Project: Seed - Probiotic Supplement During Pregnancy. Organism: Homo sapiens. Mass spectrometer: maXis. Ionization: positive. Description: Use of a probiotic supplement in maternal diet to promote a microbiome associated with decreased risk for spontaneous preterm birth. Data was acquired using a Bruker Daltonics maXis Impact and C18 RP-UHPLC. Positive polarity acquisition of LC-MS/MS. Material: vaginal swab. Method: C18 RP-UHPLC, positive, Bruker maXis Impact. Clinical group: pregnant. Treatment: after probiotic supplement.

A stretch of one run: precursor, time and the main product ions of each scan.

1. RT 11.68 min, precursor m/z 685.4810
MZ=129.9848|INT=67 MZ=175.1296|INT=45 MZ=226.9502|INT=70 MZ=264.2674|INT=46 MZ=282.2809|INT=55 MZ=300.2895|INT=55 MZ=371.2356|INT=45 MZ=389.2530|INT=52 MZ=400.2647|INT=56 MZ=409.2625|INT=77 MZ=447.2946|INT=54 MZ=467.3075|INT=100 MZ=505.3318|INT=49 MZ=525.3493|INT=82 MZ=621.4211|INT=45 MZ=667.7924|INT=57 MZ=682.2687|INT=48

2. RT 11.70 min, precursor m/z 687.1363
MZ=685.4417|INT=1 MZ=687.1362|INT=100

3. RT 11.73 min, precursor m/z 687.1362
MZ=685.4330|INT=1 MZ=687.1362|INT=100

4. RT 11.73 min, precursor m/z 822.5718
MZ=216.9211|INT=7 MZ=226.9489|INT=7 MZ=270.9757|INT=2 MZ=686.8058|INT=3 MZ=687.1398|INT=11 MZ=687.4788|INT=6 MZ=687.7950|INT=3 MZ=688.1288|INT=2 MZ=822.5689|INT=100

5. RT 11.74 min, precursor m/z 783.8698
MZ=216.9216|INT=10 MZ=226.9500|INT=5 MZ=686.8026|INT=22 MZ=687.1401|INT=11 MZ=687.4659|INT=6 MZ=687.8047|INT=13 MZ=781.1940|INT=10 MZ=782.1995|INT=6 MZ=783.8768|INT=100

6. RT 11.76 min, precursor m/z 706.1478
MZ=226.9473|INT=5 MZ=686.8002|INT=84 MZ=687.1374|INT=100 MZ=687.4704|INT=58 MZ=687.8073|INT=25 MZ=688.1417|INT=7 MZ=706.1461|INT=42

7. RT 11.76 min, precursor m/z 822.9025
MZ=216.9199|INT=7 MZ=686.8025|INT=12 MZ=687.0084|INT=4 MZ=687.1374|INT=17 MZ=687.4611|INT=10 MZ=687.7941|INT=3 MZ=822.9037|INT=100

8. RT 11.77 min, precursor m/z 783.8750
MZ=216.9209|INT=15 MZ=226.9477|INT=10 MZ=686.8091|INT=6 MZ=687.1277|INT=24 MZ=687.8099|INT=10 MZ=781.1904|INT=10 MZ=781.6596|INT=6 MZ=782.2016|INT=5 MZ=783.8733|INT=100

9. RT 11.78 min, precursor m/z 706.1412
MZ=226.9496|INT=6 MZ=265.9608|INT=3 MZ=686.8017|INT=100 MZ=687.1346|INT=85 MZ=687.4711|INT=55 MZ=687.8026|INT=24 MZ=688.1387|INT=9 MZ=688.4788|INT=5 MZ=706.1498|INT=80

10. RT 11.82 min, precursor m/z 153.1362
MZ=111.0899|INT=5 MZ=123.0877|INT=5 MZ=125.1035|INT=12 MZ=153.1367|INT=100

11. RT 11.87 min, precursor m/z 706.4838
MZ=129.9852|INT=1 MZ=132.9842|INT=1 MZ=158.9631|INT=1 MZ=216.9238|INT=1 MZ=226.9492|INT=2 MZ=337.1092|INT=1 MZ=365.1331|INT=1 MZ=505.3332|INT=1 MZ=686.8018|INT=16 MZ=687.1334|INT=13 MZ=687.2540|INT=1 MZ=687.4700|INT=10 MZ=687.8096|INT=5 MZ=691.7339|INT=1 MZ=706.4832|INT=100

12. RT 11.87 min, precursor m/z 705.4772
MZ=135.0033|INT=5 MZ=226.9479|INT=8 MZ=265.9630|INT=2 MZ=365.1293|INT=3 MZ=554.4004|INT=2 MZ=681.7968|INT=2 MZ=686.8019|INT=37 MZ=687.1396|INT=40 MZ=687.4661|INT=21 MZ=687.7998|INT=12 MZ=688.1364|INT=8 MZ=705.4772|INT=100

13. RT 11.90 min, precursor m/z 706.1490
MZ=90.9738|INT=1 MZ=158.9613|INT=1 MZ=226.9480|INT=2 MZ=270.9794|INT=1 MZ=365.1284|INT=1 MZ=686.8004|INT=7 MZ=687.1324|INT=8 MZ=687.4685|INT=4 MZ=687.8072|INT=1 MZ=688.1392|INT=1 MZ=706.1480|INT=100

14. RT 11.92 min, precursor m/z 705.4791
MZ=132.9865|INT=4 MZ=158.9613|INT=5 MZ=186.1219|INT=3 MZ=216.9206|INT=3 MZ=226.9500|INT=10 MZ=359.0215|INT=3 MZ=380.2498|INT=3 MZ=686.7946|INT=9 MZ=687.1433|INT=9 MZ=687.4749|INT=13 MZ=705.4792|INT=100

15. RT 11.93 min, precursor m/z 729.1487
MZ=90.9751|INT=7 MZ=129.9863|INT=8 MZ=226.9491|INT=18 MZ=603.5416|INT=6 MZ=685.4359|INT=18 MZ=686.4330|INT=9 MZ=687.4644|INT=9 MZ=705.4709|INT=8 MZ=705.8192|INT=7 MZ=706.1494|INT=97 MZ=706.4819|INT=100 MZ=706.7130|INT=5 MZ=706.7570|INT=5 MZ=706.8177|INT=70 MZ=707.1506|INT=33 MZ=707.4803|INT=11 MZ=707.8330|INT=14 MZ=727.4163|INT=6

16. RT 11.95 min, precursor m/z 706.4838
MZ=158.9613|INT=1 MZ=226.9480|INT=1 MZ=686.7969|INT=2 MZ=687.1276|INT=1 MZ=687.4762|INT=1 MZ=706.4835|INT=100

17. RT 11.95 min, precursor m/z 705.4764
MZ=129.9858|INT=5 MZ=158.9633|INT=8 MZ=184.0713|INT=8 MZ=216.9212|INT=8 MZ=226.9494|INT=12 MZ=331.2079|INT=5 MZ=467.3059|INT=7 MZ=644.6096|INT=4 MZ=686.8016|INT=16 MZ=687.1375|INT=15 MZ=687.4650|INT=10 MZ=701.2039|INT=4 MZ=702.1107|INT=4 MZ=705.4775|INT=100

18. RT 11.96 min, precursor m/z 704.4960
MZ=90.9753|INT=15 MZ=135.0007|INT=18 MZ=158.9620|INT=24 MZ=226.9507|INT=100 MZ=355.0816|INT=15 MZ=362.9219|INT=21 MZ=365.1384|INT=15 MZ=408.2501|INT=16 MZ=409.2677|INT=19 MZ=429.2887|INT=16 MZ=438.7855|INT=17 MZ=466.2967|INT=19 MZ=679.4601|INT=21 MZ=686.7950|INT=21 MZ=687.4803|INT=28 MZ=687.8182|INT=15 MZ=701.7790|INT=18

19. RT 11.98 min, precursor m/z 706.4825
MZ=90.9735|INT=1 MZ=686.8006|INT=1 MZ=687.1351|INT=1 MZ=687.4752|INT=1 MZ=706.4834|INT=100

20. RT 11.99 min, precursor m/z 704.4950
MZ=158.9650|INT=35 MZ=184.0722|INT=58 MZ=226.9493|INT=100 MZ=380.7471|INT=38 MZ=438.2844|INT=51 MZ=447.2935|INT=57 MZ=467.2952|INT=31 MZ=686.7979|INT=51 MZ=687.1398|INT=55 MZ=687.4731|INT=80 MZ=701.0319|INT=39 MZ=701.4260|INT=37

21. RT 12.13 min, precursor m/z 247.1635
MZ=83.0611|INT=4 MZ=107.0592|INT=10 MZ=124.0852|INT=100 MZ=125.0883|INT=6 MZ=148.0841|INT=29 MZ=165.1119|INT=10
